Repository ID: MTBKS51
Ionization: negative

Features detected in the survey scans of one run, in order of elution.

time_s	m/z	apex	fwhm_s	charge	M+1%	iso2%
569	287.775	3.0e0	5	-	-	-
570	205.834	1.0e1	6	-	-	-
570	153.873	7.1e0	5	-	-	-
570	100.925	1.5e1	5	-	-	-
572	195.810	2.4e1	16	-	-	-
572	159.865	1.1e1	7	-	-	-
572	178.974	1.0e1	13	-	-	-
572	287.778	3.0e0	3	-	-	-
573	160.843	3.3e1	18	-	-	-
573	136.894	8.1e0	5	-	-	-
573	118.902	2.0e0	4	-	-	-
573	134.986	1.1e1	6	-	-	-
573	218.866	1.0e1	5	-	-	-
573	155.860	7.1e0	4	-	-	-
573	179.839	6.8e0	3	-	-	-
574	135.896	4.1e0	4	-	-	-
574	106.992	2.0e0	3	-	-	-
574	163.867	1.1e1	4	-	-	-
574	147.894	5.1e0	6	-	-	-
575	100.931	2.4e1	6	-	-	-
575	178.982	7.8e0	4	-	-	-
575	197.862	6.1e0	6	-	-	-
575	141.866	1.4e1	4	-	-	-
576	180.982	3.0e0	4	-	-	-
576	134.984	1.2e1	3	-	-	-
576	182.864	4.2e0	5	-	-	-
577	112.983	8.6e0	7	-	-	-
577	179.833	7.9e0	3	-	-	-
577	129.871	6.1e0	3	-	-	-
577	206.972	2.1e1	7	-	-	-
577	144.918	1.0e1	8	-	-	-
578	174.829	9.1e0	7	-	-	-
578	178.975	8.1e0	4	-	-	-
579	162.978	1.1e1	7	-	-	-
579	199.807	1.9e1	7	-	-	-
580	164.834	8.3e0	4	-	-	-
580	113.924	3.0e0	3	-	-	-
580	122.896	7.1e0	6	-	-	-
580	156.892	4.1e0	7	-	-	-
580	107.907	3.0e0	3	-	-	-
581	138.867	3.2e0	6	-	-	-
582	188.891	5.1e0	4	-	-	-
582	125.872	4.3e1	26	-	-	-
582	134.986	1.0e1	8	-	-	-
582	180.857	9.1e0	3	-	-	-
582	179.835	7.9e0	5	-	-	-
582	216.852	5.1e0	6	-	-	-
582	175.867	4.1e0	3	-	-	-
582	128.928	3.7e0	3	-	-	-
583	137.008	4.1e1	32	-	-	-
583	101.938	8.2e0	5	-	-	-
583	195.807	3.0e1	8	-	-	-
583	197.807	2.6e1	7	-	-	-
583	133.911	3.0e0	6	-	-	-
584	183.015	1.6e1	4	-	-	-
584	162.982	1.1e1	5	-	-	-
584	112.987	7.1e0	9	-	-	-
585	161.858	2.0e1	5	-	-	-
585	172.830	1.6e1	11	-	-	-
585	114.932	1.3e1	5	-	-	-
585	187.847	1.2e1	4	-	-	-
585	714.549	2.0e0	3	-	-	-
585	162.838	2.6e1	14	-	-	-
585	159.867	1.3e1	4	-	-	-
585	153.871	8.1e0	3	-	-	-
586	127.867	2.5e1	5	-	-	-
586	368.968	2.1e1	12	-	-	-
586	205.845	1.2e1	2	-	-	-
586	124.890	4.1e0	4	-	-	-
586	682.587	2.0e0	4	-	-	-
586	141.873	1.3e1	6	-	-	-
586	196.868	3.0e0	4	-	-	-
587	170.834	1.6e1	7	-	-	-
587	141.865	1.4e1	4	-	-	-
587	122.890	5.2e0	5	-	-	-
588	134.898	1.7e1	3	-	-	-
588	206.971	1.5e1	7	-	-	-
588	134.987	1.1e1	8	-	-	-
588	144.915	1.0e1	4	-	-	-
588	265.831	5.1e0	5	-	-	-
588	125.875	3.8e1	8	-	-	-
588	117.924	1.9e1	5	-	-	-
589	168.839	1.4e1	3	-	-	-
589	165.856	5.1e0	3	-	-	-
590	197.808	2.7e1	3	-	-	-
590	339.200	1.5e1	6	-	-	-
590	114.935	1.0e1	6	-	-	-
590	169.895	6.1e0	6	-	-	-
591	195.808	2.6e1	5	-	-	-
591	127.870	2.6e1	7	-	-	-
591	102.947	2.3e1	20	-	-	-
591	155.867	7.1e0	7	-	-	-
591	143.861	1.2e1	5	-	-	-
591	168.983	9.1e0	9	-	-	-
591	118.994	8.1e0	6	-	-	-
592	125.932	9.1e0	3	-	-	-
592	112.985	1.0e1	5	-	-	-
592	120.899	4.1e0	5	-	-	-
593	168.831	1.3e1	5	-	-	-
594	100.932	2.0e1	13	-	-	-
